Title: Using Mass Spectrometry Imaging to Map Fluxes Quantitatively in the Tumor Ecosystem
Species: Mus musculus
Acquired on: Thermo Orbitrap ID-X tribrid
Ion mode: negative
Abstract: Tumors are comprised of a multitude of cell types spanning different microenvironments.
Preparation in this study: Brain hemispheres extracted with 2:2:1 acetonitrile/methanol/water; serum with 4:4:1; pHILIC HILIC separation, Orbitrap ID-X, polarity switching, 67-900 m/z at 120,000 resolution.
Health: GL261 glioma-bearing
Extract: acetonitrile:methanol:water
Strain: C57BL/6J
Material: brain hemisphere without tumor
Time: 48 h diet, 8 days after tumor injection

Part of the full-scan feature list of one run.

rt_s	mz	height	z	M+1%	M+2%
796	348.387	1.8e3	-	-	-
798	150.962	2.2e4	-	-	-
798	99.006	1.9e4	-	-	-
798	84.991	1.7e4	-	-	-
798	440.862	1.0e4	-	-	-
798	612.794	8.1e3	1	16	-
798	98.022	5.7e3	-	-	-
798	164.976	5.3e3	-	-	-
798	107.934	5.2e3	-	-	-
798	479.834	3.5e3	-	-	-
798	100.002	2.6e3	-	-	-
798	718.755	2.4e3	-	-	-
798	446.848	2.1e3	-	-	-
798	278.900	1.9e3	-	-	-
798	230.947	1.8e3	-	-	-
799	182.931	6.0e3	-	-	-
799	160.949	4.5e3	-	-	-
799	824.717	3.9e3	-	-	-
799	264.926	3.4e3	-	-	-
799	128.980	2.7e3	-	-	-
799	99.043	2.7e3	-	-	-
799	309.951	1.7e3	-	-	-
801	144.973	2.4e4	-	-	-
801	143.033	2.2e3	-	-	-
801	468.843	2.0e3	-	-	-
803	160.949	2.7e4	-	-	-
803	138.941	8.3e3	-	-	-
803	408.855	4.5e3	-	-	-
803	91.024	2.4e3	-	-	-
803	94.982	2.2e3	-	-	-
803	142.051	1.8e3	-	-	-
805	355.872	4.6e3	-	-	-
805	375.869	3.3e3	-	-	-
805	101.981	2.5e3	-	-	-
807	310.878	2.3e4	-	-	-
807	350.870	1.7e4	-	-	-
807	220.887	1.7e4	-	-	-
807	105.936	1.4e4	-	-	-
807	112.986	1.3e4	-	-	-
807	126.905	1.2e4	-	-	-
807	116.928	1.0e4	-	-	-
807	432.816	8.9e3	-	-	-
807	118.957	8.3e3	-	-	-
807	95.980	7.9e3	-	-	-
807	107.934	5.3e3	-	-	-
807	87.009	4.9e3	-	-	-
807	288.896	4.8e3	-	-	-
807	284.898	3.4e3	-	-	-
807	340.858	3.3e3	-	-	-
807	446.823	3.1e3	-	-	-
807	380.851	2.9e3	-	-	-
807	246.904	2.3e3	-	-	-
807	286.917	2.0e3	-	-	-
807	115.040	2.0e3	-	-	-
807	372.904	1.8e3	-	-	-
809	138.941	3.4e4	-	-	-
809	326.851	1.6e4	-	-	-
809	178.934	1.4e4	-	-	-
809	180.952	1.0e4	-	-	-
809	274.887	9.8e3	-	-	-
809	366.844	9.1e3	-	-	-
809	166.936	6.1e3	-	-	-
809	125.899	5.8e3	-	-	-
809	83.025	5.6e3	-	-	-
809	448.789	5.5e3	-	-	-
809	134.047	5.5e3	-	-	-
809	88.040	5.4e3	-	-	-
809	96.977	4.5e3	-	-	-
809	296.895	4.2e3	-	-	-
809	244.932	3.7e3	-	-	-
809	304.870	3.7e3	-	-	-
809	356.832	3.6e3	-	-	-
809	266.914	2.8e3	-	-	-
809	200.942	2.4e3	-	-	-
809	140.940	2.1e3	-	-	-
809	106.965	2.1e3	-	-	-
809	87.045	1.7e3	-	-	-
811	198.905	3.2e4	-	-	-
811	236.861	3.0e4	-	-	-
811	260.880	2.6e4	-	-	-
811	342.825	1.4e4	-	-	-
811	100.965	1.0e4	-	-	-
811	158.970	9.7e3	-	-	-
811	94.993	8.6e3	-	-	-
811	290.861	7.2e3	-	-	-
811	144.954	7.0e3	-	-	-
811	234.895	5.9e3	-	-	-
811	382.818	5.4e3	-	-	-
811	282.888	4.5e3	-	-	-
811	464.764	3.7e3	-	-	-
811	262.878	3.1e3	-	-	-
811	80.965	2.9e3	-	-	-
811	124.040	2.9e3	-	-	-
811	344.823	2.7e3	-	-	-
811	116.964	2.2e3	-	-	-
811	252.905	2.1e3	-	-	-
811	174.962	2.1e3	-	-	-
811	404.825	1.9e3	-	-	-
811	412.799	1.8e3	-	-	-
813	154.915	1.6e4	-	-	-
